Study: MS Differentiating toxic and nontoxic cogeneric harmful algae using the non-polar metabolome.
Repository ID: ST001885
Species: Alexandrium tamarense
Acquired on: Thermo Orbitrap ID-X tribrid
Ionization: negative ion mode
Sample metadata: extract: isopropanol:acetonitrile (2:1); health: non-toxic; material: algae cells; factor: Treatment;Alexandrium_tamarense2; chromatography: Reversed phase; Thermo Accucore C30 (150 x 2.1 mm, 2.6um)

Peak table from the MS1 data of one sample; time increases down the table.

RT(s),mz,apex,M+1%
196,523.474,6.4e5,-
196,581.397,2.5e5,-
196,751.467,2.0e5,-
196,637.577,1.7e5,-
197,839.498,1.1e6,-
197,691.456,8.9e5,33
197,753.471,6.2e5,43
197,651.557,5.2e5,45
197,686.477,4.3e5,-
197,772.491,3.1e5,-
197,935.514,3.0e5,-
197,709.599,2.4e5,-
197,623.525,2.4e5,-
197,691.588,2.3e5,-
197,1740.128,2.3e5,63
197,680.591,2.0e5,-
197,662.464,2.0e5,-
197,575.504,1.8e5,-
197,857.498,1.9e5,-
197,569.421,1.7e5,60
198,1639.093,6.6e5,116
198,884.551,5.9e5,-
198,756.542,1.8e5,-
198,1422.993,8.5e5,101
198,743.511,7.1e5,54
198,840.502,5.1e5,41
198,806.535,4.5e5,57
198,649.468,3.5e5,48
198,677.572,2.4e5,-
198,523.438,1.9e5,-
198,830.496,1.6e5,-
198,765.625,1.6e5,-
199,716.532,1.0e6,37
199,779.487,6.4e5,40
199,999.534,4.8e5,73
199,831.538,4.7e5,54
199,679.588,4.0e5,-
199,1257.856,3.6e5,72
199,757.312,3.3e5,37
199,635.525,3.0e5,-
199,707.583,2.8e5,53
199,688.462,2.6e5,-
199,621.437,2.3e5,36
199,715.479,2.1e5,-
199,605.515,2.1e5,41
199,705.472,2.0e5,37
199,756.529,2.0e5,-
199,579.499,6.2e5,39
199,760.558,3.5e5,51
199,885.554,3.2e5,35
199,423.385,2.8e5,-
199,493.463,1.8e5,-
199,721.599,1.8e5,-
199,591.463,1.7e5,-
200,453.395,8.3e5,38
200,694.437,6.4e5,-
200,493.427,6.3e5,36
200,607.530,5.9e5,48
200,637.541,4.5e5,-
200,355.321,3.5e5,-
200,729.471,3.0e5,43
200,495.443,3.0e5,-
200,853.579,3.0e5,69
200,684.485,2.8e5,-
200,551.469,2.8e5,-
200,665.572,2.5e5,-
200,551.506,2.4e5,-
200,634.505,2.1e5,-
200,911.553,1.8e5,51
200,663.593,1.8e5,-
200,789.495,1.1e6,52
200,581.515,9.5e5,40
200,985.519,8.0e5,67
200,563.504,4.2e5,42
200,1001.513,3.0e5,66
200,741.471,2.8e5,59
200,748.498,2.5e5,-
200,605.551,2.4e5,-
200,653.572,2.4e5,43
200,663.557,2.3e5,-
200,714.472,2.3e5,-
200,710.558,2.0e5,-
200,848.590,1.9e5,61
200,664.516,1.9e5,-
200,511.438,1.7e5,-
201,821.553,9.4e5,45
201,691.479,8.6e5,53
201,911.514,3.1e5,42
201,664.479,3.0e5,-
201,670.482,2.7e5,-
201,639.557,2.1e5,-
201,751.610,2.1e5,-
201,1007.595,2.0e5,61
201,688.492,1.7e5,-
201,727.515,1.7e5,-
202,815.499,9.9e5,59
202,728.487,1.7e5,-
202,308.998,1.7e5,-
202,355.019,1.7e5,-
202,819.538,1.0e6,45
